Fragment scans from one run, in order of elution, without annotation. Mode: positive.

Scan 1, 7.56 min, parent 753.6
(70.7, 574)
(147.2, 66)
(167.0, 152)
(194.9, 88)
(216.9, 217)
(225.9, 76)
(243.9, 378)
(687.8, 336)
(688.9, 121)
(753.6, 999)

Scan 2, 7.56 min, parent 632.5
(70.7, 999)
(72.7, 204)
(127.3, 258)
(141.2, 108)
(155.1, 113)
(186.0, 231)
(242.9, 103)
(283.9, 287)
(415.9, 853)
(416.9, 155)

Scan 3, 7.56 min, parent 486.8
(70.7, 112)
(84.6, 731)
(86.6, 671)
(87.6, 52)
(132.3, 396)
(196.9, 494)
(197.9, 56)
(224.9, 57)
(242.9, 999)
(243.9, 106)

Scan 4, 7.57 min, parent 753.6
(70.7, 647)
(130.3, 73)
(167.0, 214)
(194.9, 128)
(216.9, 242)
(243.9, 480)
(258.8, 79)
(687.8, 305)
(688.8, 125)
(753.6, 999)

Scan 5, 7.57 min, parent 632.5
(70.7, 999)
(72.7, 198)
(127.3, 231)
(155.1, 137)
(186.0, 248)
(186.9, 94)
(213.9, 85)
(283.9, 226)
(415.9, 819)
(416.9, 170)

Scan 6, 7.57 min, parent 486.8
(56.8, 51)
(70.7, 106)
(84.6, 712)
(86.6, 773)
(132.3, 402)
(196.9, 564)
(197.9, 73)
(224.9, 67)
(242.9, 999)
(243.9, 176)

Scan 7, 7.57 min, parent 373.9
(56.8, 176)
(70.7, 999)
(84.6, 212)
(84.6, 216)
(129.3, 128)
(147.2, 89)
(167.0, 207)
(194.9, 146)
(216.9, 75)
(243.9, 158)

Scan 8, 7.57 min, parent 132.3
(58.8, 126)
(71.7, 194)
(86.6, 999)
(119.2, 101)
(132.2, 95)

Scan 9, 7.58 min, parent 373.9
(56.8, 211)
(70.7, 999)
(84.6, 242)
(84.6, 249)
(129.3, 128)
(147.2, 205)
(167.0, 451)
(194.9, 262)
(216.9, 135)
(243.9, 266)

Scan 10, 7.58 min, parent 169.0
(89.5, 49)
(114.3, 36)
(115.3, 380)
(116.3, 39)
(140.1, 72)
(141.2, 63)
(142.2, 23)
(169.0, 999)

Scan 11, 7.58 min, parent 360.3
(70.7, 999)
(71.7, 49)
(84.6, 35)
(86.6, 63)
(116.3, 78)
(120.3, 149)
(126.3, 45)
(216.9, 240)
(262.9, 225)
(263.9, 36)

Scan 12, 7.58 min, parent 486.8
(70.7, 117)
(72.7, 59)
(84.6, 736)
(86.6, 759)
(132.3, 418)
(196.9, 604)
(197.9, 77)
(224.9, 45)
(242.9, 999)
(243.9, 145)

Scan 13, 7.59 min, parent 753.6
(70.7, 827)
(147.2, 92)
(167.0, 264)
(194.9, 184)
(216.9, 331)
(225.9, 112)
(243.9, 598)
(687.8, 300)
(688.9, 101)
(753.6, 999)

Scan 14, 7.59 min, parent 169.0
(65.7, 11)
(89.5, 38)
(114.3, 17)
(115.3, 409)
(116.3, 52)
(140.1, 52)
(141.2, 31)
(142.2, 15)
(166.0, 8)
(169.0, 999)

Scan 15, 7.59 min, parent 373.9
(56.8, 230)
(70.7, 999)
(84.6, 219)
(84.6, 217)
(130.3, 94)
(147.2, 119)
(167.0, 286)
(194.9, 160)
(216.9, 120)
(243.9, 133)

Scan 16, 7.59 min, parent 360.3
(70.7, 999)
(71.7, 49)
(86.6, 57)
(98.5, 48)
(116.3, 98)
(120.3, 80)
(126.3, 36)
(216.9, 196)
(262.9, 259)
(360.3, 38)

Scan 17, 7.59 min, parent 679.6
(70.7, 863)
(72.7, 130)
(84.6, 85)
(130.2, 89)
(147.1, 109)
(232.9, 89)
(243.9, 999)
(244.9, 92)
(260.9, 90)
(506.0, 206)

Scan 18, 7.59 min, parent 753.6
(70.7, 978)
(167.0, 328)
(194.9, 158)
(216.9, 434)
(225.9, 125)
(243.9, 766)
(258.8, 101)
(687.8, 331)
(688.9, 105)
(753.6, 999)

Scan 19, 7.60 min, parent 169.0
(89.5, 38)
(114.3, 23)
(115.3, 424)
(116.3, 40)
(140.1, 38)
(141.2, 49)
(142.2, 27)
(167.0, 10)
(169.0, 999)

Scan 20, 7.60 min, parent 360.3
(70.7, 999)
(71.7, 27)
(86.6, 29)
(98.5, 42)
(116.3, 89)
(120.3, 74)
(126.3, 30)
(216.9, 125)
(262.9, 227)
(263.9, 59)

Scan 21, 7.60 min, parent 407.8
(70.7, 716)
(72.7, 177)
(84.6, 180)
(84.6, 142)
(86.6, 999)
(102.4, 117)
(214.9, 208)
(242.9, 102)
(261.9, 134)
(359.3, 137)

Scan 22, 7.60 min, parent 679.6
(70.7, 921)
(72.7, 91)
(84.6, 83)
(86.6, 147)
(130.2, 108)
(136.2, 108)
(147.1, 95)
(243.9, 999)
(260.9, 102)
(506.0, 237)

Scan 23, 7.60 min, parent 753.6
(70.7, 861)
(130.3, 96)
(167.0, 335)
(194.9, 159)
(216.9, 278)
(225.9, 118)
(243.9, 698)
(687.8, 328)
(688.8, 130)
(753.6, 999)

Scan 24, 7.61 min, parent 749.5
(70.7, 999)
(72.7, 323)
(86.6, 309)
(102.4, 120)
(127.3, 383)
(155.1, 794)
(283.9, 127)
(383.5, 125)
(497.9, 249)
(749.5, 859)

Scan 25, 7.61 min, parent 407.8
(70.7, 812)
(72.7, 153)
(84.6, 194)
(84.6, 125)
(86.6, 999)
(102.4, 119)
(214.9, 149)
(242.9, 107)
(261.9, 121)
(359.3, 100)

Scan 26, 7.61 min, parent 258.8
(56.8, 214)
(82.6, 156)
(84.6, 383)
(86.6, 999)
(112.3, 116)
(130.2, 182)
(132.3, 248)
(144.2, 336)
(145.2, 201)
(196.9, 240)

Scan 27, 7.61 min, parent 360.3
(56.8, 53)
(70.7, 999)
(86.6, 46)
(104.4, 149)
(116.3, 59)
(120.3, 56)
(169.0, 41)
(216.9, 118)
(228.9, 293)
(262.9, 222)

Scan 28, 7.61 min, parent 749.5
(70.7, 999)
(72.7, 214)
(86.6, 217)
(127.3, 411)
(155.1, 722)
(283.9, 147)
(383.5, 155)
(497.9, 239)
(647.8, 134)
(749.5, 845)

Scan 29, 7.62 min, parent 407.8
(70.7, 700)
(72.7, 173)
(84.6, 82)
(84.6, 172)
(86.6, 999)
(185.9, 103)
(212.9, 85)
(214.9, 177)
(261.9, 167)
(359.3, 110)

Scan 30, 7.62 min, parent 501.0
(70.7, 999)
(72.7, 58)
(84.6, 70)
(86.6, 153)
(110.4, 150)
(181.0, 88)
(190.9, 118)
(216.9, 214)
(314.1, 158)
(475.6, 105)

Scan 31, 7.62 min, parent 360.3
(70.7, 999)
(104.4, 322)
(116.3, 71)
(120.3, 53)
(169.0, 56)
(200.9, 90)
(216.9, 122)
(228.9, 858)
(229.9, 78)
(262.9, 303)

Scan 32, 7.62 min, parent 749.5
(70.7, 966)
(72.7, 284)
(86.6, 195)
(127.3, 414)
(155.1, 841)
(283.9, 158)
(497.9, 322)
(598.8, 176)
(647.8, 186)
(749.5, 999)

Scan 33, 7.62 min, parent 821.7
(70.7, 999)
(72.7, 272)
(86.6, 207)
(141.2, 210)
(158.1, 353)
(183.0, 280)
(284.9, 279)
(312.1, 290)
(318.1, 204)
(530.5, 552)

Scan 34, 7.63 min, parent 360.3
(56.8, 53)
(61.8, 60)
(70.7, 751)
(104.4, 312)
(200.9, 99)
(216.9, 75)
(228.9, 999)
(229.9, 109)
(262.9, 202)
(360.3, 39)

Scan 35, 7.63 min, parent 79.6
(47.8, 151)
(48.8, 70)
(49.8, 180)
(61.7, 42)
(61.8, 195)
(62.8, 102)
(64.7, 999)
(65.7, 45)
(65.7, 47)
(79.6, 521)

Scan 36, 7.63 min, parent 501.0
(70.7, 999)
(84.6, 84)
(84.6, 65)
(86.6, 168)
(110.4, 177)
(181.0, 154)
(190.9, 117)
(216.9, 229)
(314.1, 172)
(475.6, 190)

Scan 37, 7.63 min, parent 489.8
(70.7, 999)
(84.6, 82)
(86.6, 76)
(98.5, 82)
(120.3, 454)
(147.1, 112)
(216.9, 266)
(243.9, 205)
(244.9, 142)
(341.2, 140)

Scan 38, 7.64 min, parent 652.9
(70.7, 396)
(72.7, 133)
(84.6, 519)
(86.6, 999)
(102.4, 581)
(200.9, 128)
(316.1, 108)
(329.1, 290)
(398.6, 315)
(416.8, 169)

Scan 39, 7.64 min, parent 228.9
(56.8, 93)
(60.8, 93)
(70.7, 999)
(84.6, 135)
(108.4, 132)
(137.2, 98)
(152.1, 86)
(162.1, 100)
(204.9, 91)
(228.9, 116)

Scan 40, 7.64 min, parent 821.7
(70.7, 999)
(72.7, 374)
(158.1, 384)
(183.0, 253)
(185.9, 249)
(216.9, 271)
(284.9, 218)
(312.1, 462)
(530.5, 684)
(531.5, 197)

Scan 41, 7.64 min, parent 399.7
(70.7, 999)
(72.7, 162)
(86.6, 71)
(110.4, 46)
(143.2, 144)
(171.0, 51)
(183.0, 73)
(200.9, 32)
(228.9, 779)
(229.9, 57)

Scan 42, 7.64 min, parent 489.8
(70.7, 999)
(72.7, 82)
(86.6, 140)
(120.3, 420)
(130.2, 63)
(147.1, 77)
(216.9, 233)
(243.9, 110)
(244.9, 149)
(341.2, 154)

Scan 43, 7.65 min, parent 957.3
(70.7, 639)
(72.7, 233)
(86.6, 290)
(127.3, 327)
(141.2, 151)
(155.1, 999)
(283.9, 287)
(397.7, 227)
(737.1, 862)
(738.1, 257)

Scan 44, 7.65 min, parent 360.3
(56.8, 59)
(61.8, 78)
(70.7, 771)
(104.4, 353)
(200.9, 116)
(216.9, 44)
(228.9, 56)
(228.9, 999)
(229.9, 127)
(262.9, 111)

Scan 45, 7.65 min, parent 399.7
(70.7, 999)
(71.7, 47)
(72.7, 239)
(86.6, 45)
(143.2, 193)
(171.0, 30)
(183.0, 57)
(200.9, 36)
(228.9, 933)
(229.9, 138)

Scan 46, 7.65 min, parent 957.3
(70.7, 699)
(72.7, 193)
(86.6, 240)
(102.4, 186)
(127.3, 554)
(155.1, 999)
(283.9, 353)
(737.1, 759)
(738.1, 278)
(957.3, 195)

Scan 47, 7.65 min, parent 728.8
(56.8, 145)
(70.7, 961)
(158.1, 133)
(266.9, 95)
(331.1, 106)
(360.3, 179)
(361.4, 105)
(429.0, 999)
(430.0, 188)
(728.8, 98)

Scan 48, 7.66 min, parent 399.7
(70.7, 999)
(71.7, 52)
(72.7, 202)
(86.6, 68)
(143.2, 228)
(171.0, 41)
(183.0, 45)
(200.9, 31)
(228.9, 973)
(229.9, 115)

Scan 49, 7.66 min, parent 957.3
(70.7, 727)
(72.7, 324)
(86.6, 204)
(127.3, 474)
(155.1, 999)
(283.9, 303)
(397.7, 175)
(737.1, 728)
(738.1, 297)
(957.3, 214)

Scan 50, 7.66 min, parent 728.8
(70.7, 962)
(84.6, 101)
(101.5, 102)
(115.4, 102)
(158.1, 154)
(202.9, 130)
(228.9, 154)
(392.6, 104)
(429.0, 999)
(430.0, 220)

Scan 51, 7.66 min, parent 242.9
(56.8, 92)
(70.7, 134)
(84.6, 999)
(86.6, 820)
(87.6, 80)
(130.3, 84)
(132.3, 278)
(157.6, 111)
(197.0, 192)
(216.9, 75)

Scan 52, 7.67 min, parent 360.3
(56.8, 68)
(61.8, 69)
(70.7, 739)
(104.4, 409)
(200.9, 117)
(216.9, 51)
(228.9, 61)
(228.9, 999)
(229.9, 138)
(262.9, 85)

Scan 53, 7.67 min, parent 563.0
(70.7, 999)
(72.7, 65)
(86.6, 140)
(110.4, 83)
(120.3, 340)
(141.2, 212)
(169.0, 371)
(244.9, 804)
(245.9, 94)
(563.0, 116)

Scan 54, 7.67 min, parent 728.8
(70.7, 801)
(106.4, 90)
(130.2, 97)
(158.1, 112)
(202.9, 74)
(360.3, 108)
(361.4, 92)
(392.6, 77)
(429.0, 999)
(430.0, 184)

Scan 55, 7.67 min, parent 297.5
(56.8, 150)
(70.7, 464)
(77.6, 124)
(84.6, 239)
(86.6, 244)
(93.5, 149)
(110.4, 999)
(130.2, 823)
(155.1, 126)
(178.9, 127)

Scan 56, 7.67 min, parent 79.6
(47.8, 160)
(49.8, 76)
(61.8, 73)
(62.8, 85)
(63.7, 146)
(64.7, 999)
(79.6, 430)

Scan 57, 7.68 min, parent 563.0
(70.7, 678)
(86.6, 53)
(120.3, 237)
(141.2, 189)
(169.0, 481)
(244.9, 999)
(245.9, 89)
(316.1, 74)
(392.6, 52)
(563.0, 137)

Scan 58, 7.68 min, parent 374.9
(56.8, 179)
(61.8, 125)
(70.7, 999)
(84.6, 173)
(84.6, 134)
(104.4, 100)
(147.2, 154)
(167.0, 334)
(185.0, 129)
(243.9, 201)

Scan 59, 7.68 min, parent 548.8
(70.7, 999)
(72.7, 178)
(86.6, 149)
(116.3, 223)
(136.2, 285)
(143.2, 98)
(232.9, 308)
(260.9, 435)
(278.9, 81)
(376.5, 141)

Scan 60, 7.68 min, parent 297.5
(69.7, 134)
(70.7, 419)
(77.6, 147)
(86.6, 261)
(110.4, 895)
(120.3, 298)
(130.2, 999)
(131.2, 166)
(153.1, 145)
(169.0, 136)

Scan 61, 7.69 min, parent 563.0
(70.7, 528)
(120.3, 250)
(141.2, 209)
(169.0, 563)
(216.9, 47)
(244.9, 999)
(245.9, 108)
(316.1, 70)
(392.6, 56)
(563.0, 92)

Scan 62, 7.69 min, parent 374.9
(56.8, 142)
(61.8, 155)
(70.7, 999)
(84.6, 152)
(84.6, 157)
(104.4, 122)
(147.2, 194)
(167.0, 370)
(185.0, 174)
(243.9, 217)

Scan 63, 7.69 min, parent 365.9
(70.7, 999)
(71.7, 126)
(72.7, 198)
(74.7, 131)
(84.6, 234)
(84.6, 206)
(86.6, 400)
(120.3, 107)
(129.3, 141)
(166.0, 154)

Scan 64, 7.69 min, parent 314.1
(56.8, 313)
(69.7, 292)
(70.7, 284)
(86.6, 547)
(98.5, 212)
(112.4, 604)
(155.1, 731)
(169.1, 430)
(197.0, 257)
(200.9, 999)

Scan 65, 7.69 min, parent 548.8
(70.7, 999)
(72.7, 193)
(86.6, 97)
(116.3, 226)
(136.2, 157)
(143.2, 86)
(232.9, 390)
(260.9, 463)
(261.9, 77)
(376.5, 108)

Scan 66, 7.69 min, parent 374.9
(70.7, 999)
(84.6, 188)
(84.6, 165)
(102.4, 148)
(104.4, 166)
(147.2, 261)
(167.0, 673)
(185.0, 262)
(216.9, 172)
(243.9, 451)

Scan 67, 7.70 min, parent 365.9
(56.8, 105)
(70.7, 999)
(72.7, 206)
(74.7, 137)
(84.6, 137)
(84.6, 138)
(86.6, 279)
(120.3, 105)
(129.3, 94)
(167.0, 92)

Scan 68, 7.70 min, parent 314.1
(56.8, 361)
(69.7, 155)
(70.7, 138)
(86.6, 379)
(98.5, 185)
(112.4, 564)
(155.1, 579)
(169.1, 208)
(196.9, 180)
(200.9, 999)

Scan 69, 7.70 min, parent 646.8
(70.7, 999)
(84.6, 164)
(86.6, 168)
(101.5, 123)
(115.4, 219)
(225.9, 557)
(355.3, 146)
(456.3, 75)
(473.6, 691)
(474.6, 202)

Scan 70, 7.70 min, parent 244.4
(56.8, 245)
(70.7, 628)
(72.7, 300)
(84.6, 999)
(84.6, 634)
(86.6, 787)
(91.5, 300)
(94.5, 204)
(120.3, 326)
(169.0, 310)

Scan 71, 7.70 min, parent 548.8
(70.7, 999)
(72.7, 170)
(86.6, 116)
(116.3, 242)
(136.2, 177)
(143.2, 108)
(232.9, 360)
(260.9, 511)
(278.9, 105)
(376.5, 112)

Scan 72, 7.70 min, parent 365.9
(70.7, 999)
(72.7, 178)
(74.7, 143)
(84.6, 333)
(84.6, 94)
(86.6, 366)
(102.4, 120)
(120.3, 214)
(166.0, 125)
(167.0, 169)

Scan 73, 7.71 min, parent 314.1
(56.8, 312)
(69.7, 229)
(86.6, 424)
(98.5, 229)
(112.4, 661)
(141.2, 104)
(155.1, 616)
(169.1, 327)
(196.9, 138)
(200.9, 999)

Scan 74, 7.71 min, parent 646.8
(70.7, 999)
(84.6, 170)
(86.6, 189)
(101.5, 128)
(115.4, 229)
(197.9, 81)
(225.9, 417)
(355.3, 114)
(473.6, 520)
(474.6, 108)

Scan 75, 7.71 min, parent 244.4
(56.8, 358)
(68.7, 96)
(69.7, 110)
(70.7, 998)
(84.6, 500)
(84.6, 549)
(86.6, 999)
(98.5, 95)
(101.5, 93)
(146.1, 106)

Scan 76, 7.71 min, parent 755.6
(70.7, 999)
(84.6, 92)
(84.6, 135)
(104.4, 101)
(120.3, 83)
(167.0, 142)
(185.0, 180)
(243.9, 338)
(489.8, 141)
(755.6, 487)

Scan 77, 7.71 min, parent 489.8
(70.7, 999)
(86.6, 135)
(102.4, 71)
(120.3, 343)
(169.0, 93)
(216.9, 101)
(243.9, 70)
(243.9, 119)
(244.9, 79)
(341.2, 74)

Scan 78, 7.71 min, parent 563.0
(70.7, 398)
(120.3, 208)
(141.2, 169)
(169.0, 444)
(170.0, 35)
(244.9, 999)
(245.9, 103)
(316.1, 81)
(392.6, 35)
(563.0, 84)

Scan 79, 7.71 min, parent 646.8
(70.7, 999)
(84.6, 178)
(86.6, 233)
(101.5, 124)
(115.4, 210)
(197.9, 99)
(225.9, 543)
(355.3, 154)
(473.6, 606)
(474.6, 133)

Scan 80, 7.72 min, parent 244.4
(70.7, 933)
(77.6, 156)
(84.6, 620)
(84.6, 745)
(86.6, 999)
(87.6, 191)
(91.5, 291)
(110.4, 169)
(160.1, 263)
(169.0, 310)

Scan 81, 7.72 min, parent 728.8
(70.7, 804)
(106.4, 79)
(115.4, 102)
(130.2, 91)
(158.1, 136)
(215.9, 95)
(216.9, 89)
(429.0, 999)
(430.0, 228)
(728.8, 78)

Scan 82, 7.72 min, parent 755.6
(70.7, 999)
(84.6, 106)
(130.3, 108)
(167.0, 124)
(185.0, 145)
(216.9, 106)
(243.9, 450)
(244.9, 107)
(489.8, 205)
(755.6, 644)

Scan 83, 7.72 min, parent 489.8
(70.7, 999)
(84.6, 121)
(84.6, 80)
(86.6, 147)
(120.3, 344)
(169.0, 124)
(216.9, 139)
(243.9, 139)
(243.9, 125)
(341.2, 80)

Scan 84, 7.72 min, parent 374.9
(56.8, 135)
(70.7, 999)
(84.6, 174)
(102.4, 149)
(104.4, 172)
(147.2, 257)
(167.0, 632)
(185.0, 297)
(216.9, 184)
(243.9, 509)

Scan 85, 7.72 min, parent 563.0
(70.7, 999)
(120.3, 308)
(141.2, 239)
(169.0, 465)
(170.0, 32)
(244.9, 912)
(245.9, 81)
(316.1, 74)
(392.6, 47)
(563.0, 76)

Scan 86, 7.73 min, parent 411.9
(56.8, 317)
(70.7, 995)
(112.4, 183)
(153.1, 360)
(169.1, 330)
(181.0, 193)
(196.9, 503)
(214.9, 999)
(215.9, 98)
(298.0, 336)

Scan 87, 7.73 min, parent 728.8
(70.7, 684)
(98.5, 82)
(115.4, 102)
(130.2, 95)
(158.1, 161)
(202.9, 104)
(215.9, 82)
(294.9, 82)
(429.0, 999)
(430.0, 242)

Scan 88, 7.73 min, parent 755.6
(70.7, 999)
(84.6, 88)
(84.6, 80)
(129.3, 90)
(130.3, 85)
(167.0, 149)
(185.0, 115)
(243.9, 300)
(489.8, 145)
(755.6, 496)

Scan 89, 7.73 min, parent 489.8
(70.7, 999)
(74.7, 86)
(86.6, 150)
(102.4, 77)
(120.3, 176)
(169.0, 152)
(216.9, 144)
(243.9, 102)
(244.9, 78)
(341.2, 123)

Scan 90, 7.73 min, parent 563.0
(70.7, 369)
(120.3, 209)
(141.2, 189)
(169.0, 461)
(170.0, 35)
(216.9, 34)
(244.9, 999)
(245.9, 109)
(316.1, 70)
(563.0, 79)

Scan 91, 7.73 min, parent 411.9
(56.8, 336)
(70.7, 919)
(112.4, 185)
(141.2, 89)
(153.1, 285)
(169.1, 406)
(181.0, 199)
(196.9, 450)
(214.9, 999)
(298.0, 315)

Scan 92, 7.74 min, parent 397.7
(70.7, 999)
(71.7, 41)
(84.6, 83)
(86.6, 44)
(169.0, 26)
(182.9, 26)
(183.0, 122)
(228.9, 217)
(229.9, 24)
(265.9, 94)

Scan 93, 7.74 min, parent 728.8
(70.7, 772)
(98.5, 104)
(115.4, 96)
(158.1, 83)
(202.9, 92)
(215.9, 87)
(216.9, 87)
(266.9, 77)
(429.0, 999)
(430.0, 170)

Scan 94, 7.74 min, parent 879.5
(70.7, 999)
(86.6, 137)
(126.3, 118)
(194.9, 92)
(198.9, 136)
(324.1, 112)
(524.3, 326)
(639.6, 150)
(675.5, 312)
(676.5, 106)

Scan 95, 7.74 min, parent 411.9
(56.8, 102)
(70.7, 406)
(112.4, 86)
(153.1, 163)
(169.1, 258)
(181.0, 165)
(196.9, 438)
(214.9, 999)
(215.9, 88)
(298.0, 259)

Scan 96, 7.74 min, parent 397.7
(70.7, 999)
(71.7, 47)
(84.6, 99)
(86.6, 48)
(169.0, 23)
(183.0, 104)
(228.9, 213)
(229.9, 26)
(237.9, 25)
(265.9, 70)

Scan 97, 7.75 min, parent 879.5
(70.7, 999)
(86.6, 160)
(98.5, 121)
(198.9, 170)
(226.9, 101)
(324.1, 133)
(524.3, 310)
(525.3, 96)
(639.6, 104)
(675.5, 216)

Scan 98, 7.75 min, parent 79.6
(47.8, 141)
(48.8, 22)
(49.8, 70)
(61.8, 55)
(62.8, 44)
(63.7, 77)
(64.7, 999)
(65.7, 34)
(79.6, 387)

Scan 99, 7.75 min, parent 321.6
(56.8, 98)
(70.7, 999)
(72.7, 373)
(84.6, 420)
(86.6, 659)
(101.5, 75)
(102.4, 93)
(115.4, 141)
(143.2, 201)
(197.9, 64)

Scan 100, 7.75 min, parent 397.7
(70.7, 999)
(71.7, 35)
(84.6, 62)
(86.6, 38)
(169.0, 30)
(183.0, 132)
(228.9, 369)
(229.9, 37)
(237.9, 29)
(265.9, 130)

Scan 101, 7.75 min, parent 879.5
(70.7, 999)
(86.6, 129)
(194.9, 92)
(198.9, 141)
(226.9, 103)
(324.1, 203)
(524.3, 208)
(639.6, 114)
(675.5, 217)
(676.5, 75)

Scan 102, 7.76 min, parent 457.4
(70.7, 999)
(72.7, 332)
(84.6, 212)
(86.6, 101)
(101.5, 102)
(169.1, 114)
(196.9, 115)
(208.9, 113)
(225.9, 169)
(357.3, 240)

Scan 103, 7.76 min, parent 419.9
(56.8, 73)
(60.8, 76)
(70.7, 615)
(72.7, 167)
(86.6, 324)
(127.3, 85)
(129.3, 132)
(306.0, 859)
(307.0, 99)
(419.9, 999)

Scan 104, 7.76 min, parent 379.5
(70.7, 999)
(72.7, 150)
(84.6, 158)
(86.6, 297)
(104.4, 100)
(116.3, 125)
(120.3, 163)
(121.3, 103)
(136.2, 127)
(228.9, 105)

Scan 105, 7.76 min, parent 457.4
(70.7, 999)
(72.7, 509)
(84.6, 228)
(86.6, 169)
(101.5, 170)
(169.1, 190)
(196.9, 258)
(208.9, 143)
(225.9, 289)
(357.3, 284)

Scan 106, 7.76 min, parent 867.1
(70.7, 734)
(72.7, 322)
(86.6, 314)
(127.3, 414)
(141.2, 213)
(155.1, 850)
(283.9, 261)
(397.7, 206)
(647.8, 999)
(648.9, 303)

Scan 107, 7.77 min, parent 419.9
(70.7, 517)
(72.7, 241)
(86.6, 291)
(102.4, 127)
(110.4, 153)
(120.3, 77)
(141.2, 73)
(306.0, 871)
(307.0, 127)
(419.9, 999)

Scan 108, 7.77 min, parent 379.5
(70.7, 999)
(72.7, 633)
(84.6, 426)
(84.6, 364)
(86.6, 904)
(87.6, 298)
(110.4, 653)
(120.3, 263)
(155.1, 296)
(337.1, 233)

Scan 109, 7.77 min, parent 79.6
(46.8, 25)
(47.8, 107)
(49.8, 92)
(61.8, 104)
(62.8, 45)
(63.7, 86)
(64.7, 999)
(65.7, 26)
(79.6, 290)

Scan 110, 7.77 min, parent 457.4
(70.7, 999)
(72.7, 587)
(84.6, 155)
(101.5, 200)
(169.1, 229)
(196.9, 376)
(208.9, 191)
(225.9, 393)
(230.9, 149)
(357.3, 336)

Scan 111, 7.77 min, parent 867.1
(70.7, 926)
(72.7, 239)
(86.6, 225)
(127.3, 461)
(155.1, 914)
(283.9, 285)
(397.7, 218)
(497.9, 156)
(647.8, 999)
(648.9, 372)

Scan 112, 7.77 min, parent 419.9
(70.7, 625)
(71.7, 79)
(72.7, 213)
(84.6, 103)
(86.6, 180)
(106.4, 104)
(120.3, 76)
(306.0, 999)
(307.0, 101)
(419.9, 917)

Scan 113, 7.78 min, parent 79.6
(47.8, 108)
(48.8, 57)
(49.8, 51)
(61.8, 98)
(62.8, 217)
(63.7, 114)
(63.7, 31)
(64.7, 999)
(65.7, 28)
(79.6, 346)

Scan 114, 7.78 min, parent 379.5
(70.7, 999)
(72.7, 288)
(84.6, 202)
(86.6, 283)
(110.4, 169)
(129.3, 151)
(136.2, 95)
(183.0, 121)
(214.9, 99)
(268.9, 96)

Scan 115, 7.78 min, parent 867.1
(70.7, 380)
(72.7, 135)
(127.3, 336)
(141.2, 159)
(155.1, 585)
(283.9, 391)
(397.7, 138)
(614.1, 131)
(647.8, 999)
(648.9, 322)

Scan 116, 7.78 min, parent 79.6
(47.8, 82)
(49.8, 57)
(61.8, 48)
(62.7, 35)
(63.7, 117)
(64.7, 999)
(79.6, 293)

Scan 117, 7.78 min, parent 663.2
(70.7, 888)
(72.7, 802)
(86.6, 138)
(129.3, 101)
(136.2, 97)
(244.9, 999)
(245.9, 84)
(282.9, 176)
(386.6, 149)
(396.7, 92)

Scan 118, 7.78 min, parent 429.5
(70.7, 718)
(72.7, 999)
(84.6, 215)
(86.6, 515)
(102.4, 260)
(127.3, 253)
(148.1, 291)
(155.1, 229)
(186.0, 417)
(283.9, 451)

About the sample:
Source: Pseudomonas aeruginosa
MS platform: timsTOF Pro
Preparation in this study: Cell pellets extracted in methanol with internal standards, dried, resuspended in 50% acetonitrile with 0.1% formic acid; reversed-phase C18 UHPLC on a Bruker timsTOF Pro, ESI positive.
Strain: isolate MHH16050
Material: bacterial cell pellet
Method: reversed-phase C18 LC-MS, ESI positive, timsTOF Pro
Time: grown to OD600 about 2
Medium: LB medium
Extract: methanol
Title: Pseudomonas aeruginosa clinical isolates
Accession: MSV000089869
